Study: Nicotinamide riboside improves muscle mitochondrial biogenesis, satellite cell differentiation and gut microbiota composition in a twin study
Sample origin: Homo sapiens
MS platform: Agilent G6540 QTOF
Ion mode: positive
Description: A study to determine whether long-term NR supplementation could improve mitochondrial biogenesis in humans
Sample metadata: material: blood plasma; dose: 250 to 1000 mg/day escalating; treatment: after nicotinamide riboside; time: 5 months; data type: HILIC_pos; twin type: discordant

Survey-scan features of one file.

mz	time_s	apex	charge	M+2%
508.540	729	3.9e2	-	-
240.199	729	3.9e2	-	-
256.229	730	4.6e2	-	-
716.550	730	4.5e2	-	-
156.112	730	4.3e2	-	-
169.134	730	4.5e2	-	-
349.295	730	4.5e2	-	-
138.099	730	4.5e2	-	-
679.510	731	6.3e2	-	-
185.164	731	6.0e2	-	-
224.178	731	4.6e2	-	-
153.103	731	4.6e2	-	-
225.126	731	4.5e2	-	-
227.172	732	1.7e3	-	-
171.150	732	5.7e2	-	-
283.281	732	4.7e2	-	-
112.039	733	7.9e2	-	-
243.135	733	7.7e2	-	-
283.176	733	6.9e2	-	-
289.295	733	4.1e2	-	-
615.489	733	8.7e2	-	-
454.373	733	7.5e2	-	-
150.076	733	5.8e2	-	-
208.169	733	5.4e2	-	-
152.118	734	8.3e2	-	-
170.126	734	4.1e2	-	-
786.200	734	3.9e2	-	-
224.130	734	6.9e2	-	-
322.284	735	1.1e3	-	-
239.146	735	7.9e2	-	-
209.163	735	7.9e2	-	-
213.141	735	6.7e2	-	-
312.160	735	6.4e2	-	-
394.316	735	4.8e2	-	-
366.319	735	4.3e2	-	-
230.173	735	3.9e2	-	-
665.465	736	6.4e2	-	-
225.123	736	4.5e2	-	-
147.982	736	6.7e2	-	-
289.292	736	6.6e2	-	-
300.203	736	5.9e2	-	-
396.329	736	4.3e2	-	-
582.476	736	4.2e2	-	-
72.044	737	8.9e2	-	-
344.229	737	6.4e2	-	-
352.319	737	5.8e2	-	-
318.023	737	4.7e2	-	-
498.399	738	7.2e2	-	-
429.338	738	6.4e2	-	-
354.335	738	6.2e2	-	-
167.114	738	4.5e2	-	-
244.264	738	5.3e2	-	-
434.269	738	4.0e2	-	-
210.158	738	3.9e2	-	-
422.349	739	6.2e2	-	-
164.143	739	5.9e2	-	-
199.179	739	5.9e2	-	-
392.289	739	5.6e2	-	-
318.028	739	4.7e2	-	-
440.382	739	7.9e2	-	-
498.404	739	6.2e2	-	-
123.055	739	6.2e2	-	-
225.129	739	4.5e2	-	-
170.153	739	3.9e2	-	-
172.133	740	5.1e2	-	-
252.208	740	4.6e2	-	-
197.127	740	3.8e2	-	-
547.401	741	5.3e2	-	-
341.132	741	3.9e2	-	-
128.111	741	3.9e2	-	-
372.345	741	6.0e2	-	-
167.117	741	5.8e2	-	-
312.155	742	7.3e2	-	-
313.159	742	5.2e2	-	-
708.505	742	3.9e2	-	-
452.358	742	4.4e2	-	-
251.185	743	5.0e2	-	-
135.055	743	5.0e2	-	-
484.384	744	5.7e2	-	-
126.110	744	5.5e2	-	-
170.127	745	5.7e2	-	-
152.071	745	4.0e2	-	-
268.226	745	3.9e2	-	-
382.334	745	3.8e2	-	-
272.229	745	4.8e2	-	-
239.210	745	4.4e2	-	-
528.436	746	4.4e2	-	-
198.186	746	3.9e2	-	-
133.077	747	6.0e2	-	-
128.107	747	5.7e2	-	-
